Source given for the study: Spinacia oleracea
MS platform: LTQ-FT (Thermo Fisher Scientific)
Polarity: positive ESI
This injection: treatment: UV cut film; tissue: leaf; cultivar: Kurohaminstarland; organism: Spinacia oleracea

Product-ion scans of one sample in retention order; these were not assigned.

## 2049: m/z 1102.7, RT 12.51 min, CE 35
strong (>30%): 666.2 665.2 1084.5 1044.3
medium (5-30%): 485.3 648.3 486.2 647.3 607.1 608.3 892.3 487.3 893.3 746.6 392.2 860.4 632.3 745.5 339.2
weak (<5%): 1074.5 971.0

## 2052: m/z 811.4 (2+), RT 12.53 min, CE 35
strong (>30%): 736.6 680.6 679.7
medium (5-30%): 666.0 1164.4 722.6 1165.5 737.5 1221.5 1222.5 788.3 1065.4 793.1 1066.4 728.1 794.0 1166.5
weak (<5%): 787.7 666.8

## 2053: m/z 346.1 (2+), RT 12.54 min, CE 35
strong (>30%): 152.0

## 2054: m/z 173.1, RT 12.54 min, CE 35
strong (>30%): 143.2 131.9 155.2
medium (5-30%): 99.3 144.6 158.0 130.1 127.1 145.3 116.4 60.2 173.1 129.3 89.1 59.2 114.4
weak (<5%): 101.0 77.1 100.1 164.0

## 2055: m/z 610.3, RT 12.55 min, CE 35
strong (>30%): 448.2 397.2
medium (5-30%): 577.2 449.2 398.2 195.1 365.2 436.1 368.1 578.2 236.2
weak (<5%): 366.3

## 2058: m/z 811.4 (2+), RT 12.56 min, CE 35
strong (>30%): 736.6 680.1
medium (5-30%): 666.1 722.6 737.4 1164.4 1165.5 681.0 1222.5 788.5 793.4 1221.5 1065.3 1066.4 787.7 728.1
weak (<5%): 994.4 995.4 1166.4 308.3 723.5

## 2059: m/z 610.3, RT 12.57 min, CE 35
strong (>30%): 397.2 448.1
medium (5-30%): 577.2 449.2 398.2 195.1 365.2 368.1 436.2 236.2 578.3
weak (<5%): 366.3 592.2

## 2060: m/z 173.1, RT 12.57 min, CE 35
strong (>30%): 155.0 145.1 143.2 131.5 132.2 127.1 152.2 156.2
medium (5-30%): 130.1 116.2 158.2 128.2 59.1 129.0 60.3 97.1 149.9 61.2
weak (<5%): 103.0 81.2 141.1 119.3

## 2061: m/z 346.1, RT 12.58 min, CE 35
strong (>30%): 152.1

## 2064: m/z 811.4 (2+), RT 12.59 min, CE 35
strong (>30%): 736.5 680.5 679.7
medium (5-30%): 737.5 722.6 1164.4 666.5 788.0 1165.5 665.8 1065.4 1221.5 1222.5 728.1 793.2 1066.4 794.0 994.3
weak (<5%): 788.8 723.4

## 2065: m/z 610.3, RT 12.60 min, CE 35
strong (>30%): 448.2 397.3
medium (5-30%): 398.3 449.2 577.3 195.2 365.3 436.1 368.2 236.3 578.3
weak (<5%): 366.3

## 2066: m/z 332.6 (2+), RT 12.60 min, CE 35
strong (>30%): 439.2 182.1
medium (5-30%): 483.1 165.1 136.2

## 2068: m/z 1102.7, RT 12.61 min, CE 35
strong (>30%): 666.4 665.3 1084.4
medium (5-30%): 1044.1 648.3 486.3 647.3 608.3 892.3 485.3 893.5 487.3 504.3 536.4
weak (<5%): 607.2 834.5 989.5 637.2

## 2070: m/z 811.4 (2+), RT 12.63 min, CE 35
strong (>30%): 736.5 680.0
medium (5-30%): 666.0 737.4 1164.5 680.9 723.0 1165.5 1221.5 788.5 1065.4 1222.5 722.3 787.8 1066.5 727.7 793.0 666.9 994.4 1166.4
weak (<5%): 793.8

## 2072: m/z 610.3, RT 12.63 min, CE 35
strong (>30%): 448.1 397.2
medium (5-30%): 449.2 577.2 398.2 195.1 365.2 436.1 368.2 578.2 236.2 366.2

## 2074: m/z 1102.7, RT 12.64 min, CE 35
strong (>30%): 666.3 665.3 1044.2 1084.6 648.3
medium (5-30%): 647.3 486.3 485.3 608.1 607.1 504.1 339.1 893.3 746.2 892.3 357.2 632.1 971.5
weak (<5%): 989.4 860.3 391.3 664.7

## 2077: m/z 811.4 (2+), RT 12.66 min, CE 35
strong (>30%): 736.6 680.2
medium (5-30%): 737.5 666.2 1165.4 722.7 681.0 1164.5 788.1 1222.5 1065.4 1221.4 1166.4 1066.4 793.6
weak (<5%): 1223.5 727.6 995.4

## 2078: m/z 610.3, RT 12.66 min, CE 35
strong (>30%): 448.2 397.2
medium (5-30%): 398.2 577.2 449.2 195.1 436.2 365.2 368.1 236.2 578.3 366.2

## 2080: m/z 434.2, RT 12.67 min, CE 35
strong (>30%): 302.2 335.1 203.2 345.1
medium (5-30%): 344.2 213.2 185.2

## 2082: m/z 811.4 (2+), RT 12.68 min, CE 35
strong (>30%): 736.6 680.1
medium (5-30%): 666.1 737.4 681.0 1164.5 1165.5 723.1 788.2 1222.5 1066.3 1221.5 793.4 1065.4 1166.6 722.4 666.9 728.1 788.9

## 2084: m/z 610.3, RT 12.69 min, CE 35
strong (>30%): 397.2 448.2
medium (5-30%): 398.2 449.2 577.2 195.1 436.2 365.2 368.2 236.1 578.2
weak (<5%): 366.2

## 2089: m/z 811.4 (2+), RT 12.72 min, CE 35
strong (>30%): 737.0 680.0 736.2
medium (5-30%): 1164.5 1165.5 680.9 788.5 666.4 723.1 1221.4 665.8 1222.5 1066.4 1065.4 787.8 722.4 793.2 794.0 727.7 994.3 1166.4 671.4
weak (<5%): 728.4 308.2

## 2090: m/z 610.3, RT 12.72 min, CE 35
strong (>30%): 448.2 397.2
medium (5-30%): 577.2 449.2 398.2 195.2 365.2 436.1 368.2 236.2 578.2 366.2

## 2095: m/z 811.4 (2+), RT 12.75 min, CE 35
strong (>30%): 680.1 737.0 736.4
medium (5-30%): 722.6 666.5 1164.5 1165.5 680.9 788.5 1222.5 793.4 665.8 1221.5 1066.4 787.8 1065.4 737.9 1166.5 727.9 994.3 995.4
weak (<5%): 1223.6 723.6 1067.4 308.3 794.4

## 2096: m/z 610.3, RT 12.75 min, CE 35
strong (>30%): 448.2 397.2
medium (5-30%): 449.2 577.2 398.2 195.2 365.2 436.1 368.1 236.2 578.2 366.2

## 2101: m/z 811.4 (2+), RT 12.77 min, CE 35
strong (>30%): 736.9 680.4 736.3 679.7
medium (5-30%): 1164.5 1165.5 722.6 666.5 788.1 1221.5 665.8 1222.4 1065.3 1066.4 788.8 793.1 1166.5 728.1 994.4 995.4 308.3
weak (<5%): 793.9 1223.6

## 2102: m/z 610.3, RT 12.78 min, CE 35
strong (>30%): 448.2 397.2
medium (5-30%): 449.2 398.2 577.2 195.1 365.2 436.2 368.2 236.2 578.3
weak (<5%): 366.2

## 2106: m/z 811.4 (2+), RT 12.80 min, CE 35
strong (>30%): 736.6 680.0
medium (5-30%): 1164.4 737.5 788.1 722.6 666.5 681.0 1165.5 665.8 793.2 1065.4 1221.6 1222.5 727.6 1066.5 994.3
weak (<5%): 794.0

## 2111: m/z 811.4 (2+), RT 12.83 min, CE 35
strong (>30%): 737.0 680.0 736.2
medium (5-30%): 722.6 1164.4 666.5 680.9 1165.5 665.7 788.5 1065.4 1221.5 1222.5 793.1 787.8 1066.4 728.0 794.0 1166.5 994.3 723.5
weak (<5%): 308.2 995.4 1223.5 780.1

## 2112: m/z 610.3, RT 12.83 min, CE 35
strong (>30%): 448.2 397.2
medium (5-30%): 398.2 577.2 449.3 195.1 436.1 365.2 368.2 578.3 236.2
weak (<5%): 366.2 174.2

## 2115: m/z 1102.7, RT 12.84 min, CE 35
strong (>30%): 666.2 665.2 1044.4
medium (5-30%): 1084.4 648.3 647.2 485.2 486.2 608.3 515.2 339.1 746.1 514.3 487.3 1043.7 892.4 893.2 607.6 989.2 606.9
weak (<5%): 504.2 632.2 891.7

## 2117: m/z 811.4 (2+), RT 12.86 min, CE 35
strong (>30%): 736.6 680.4 679.8
medium (5-30%): 1164.4 722.6 788.0 666.5 1165.5 737.4 665.8 1221.5 793.1 1065.4 1222.5 727.9 1066.4
weak (<5%): 723.5 994.4 794.0 1166.5

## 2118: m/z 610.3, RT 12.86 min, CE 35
strong (>30%): 397.2 448.1
medium (5-30%): 398.2 577.2 449.2 195.1 365.2 436.0 368.2 578.2 236.2
weak (<5%): 366.2

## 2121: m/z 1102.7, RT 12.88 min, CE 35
strong (>30%): 666.2 665.2 1084.6 1044.4
medium (5-30%): 648.3 647.2 486.2 608.3 485.2 339.3 892.3 487.2 633.3 893.3 989.5 860.5 891.6 504.3 340.2
weak (<5%): 357.3 746.2 367.1 505.2

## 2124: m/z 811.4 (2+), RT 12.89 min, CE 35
strong (>30%): 736.6 680.4
medium (5-30%): 679.8 666.1 737.4 1165.5 723.0 788.1 1164.5 1222.5 722.3 1066.5 1221.5 1065.4 666.9 793.7 1166.5 793.1
weak (<5%): 728.7 994.4 789.1 995.4 728.0

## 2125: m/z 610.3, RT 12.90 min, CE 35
strong (>30%): 448.2 397.2
medium (5-30%): 398.2 449.2 577.2 195.1 365.2 368.1 436.2 578.3 236.2

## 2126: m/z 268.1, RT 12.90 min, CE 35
strong (>30%): 136.1

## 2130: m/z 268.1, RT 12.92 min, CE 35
strong (>30%): 136.1

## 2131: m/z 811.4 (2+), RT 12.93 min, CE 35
strong (>30%): 736.6 680.5 679.8
medium (5-30%): 666.1 1164.5 722.6 1165.4 737.4 788.5 1221.4 1065.4 787.8 1222.5 793.5 1066.4
weak (<5%): 994.4 727.5

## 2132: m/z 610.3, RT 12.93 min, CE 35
strong (>30%): 448.2 397.2
medium (5-30%): 449.3 398.3 577.2 195.1 365.3 436.1 368.2 578.2 236.1
weak (<5%): 366.3
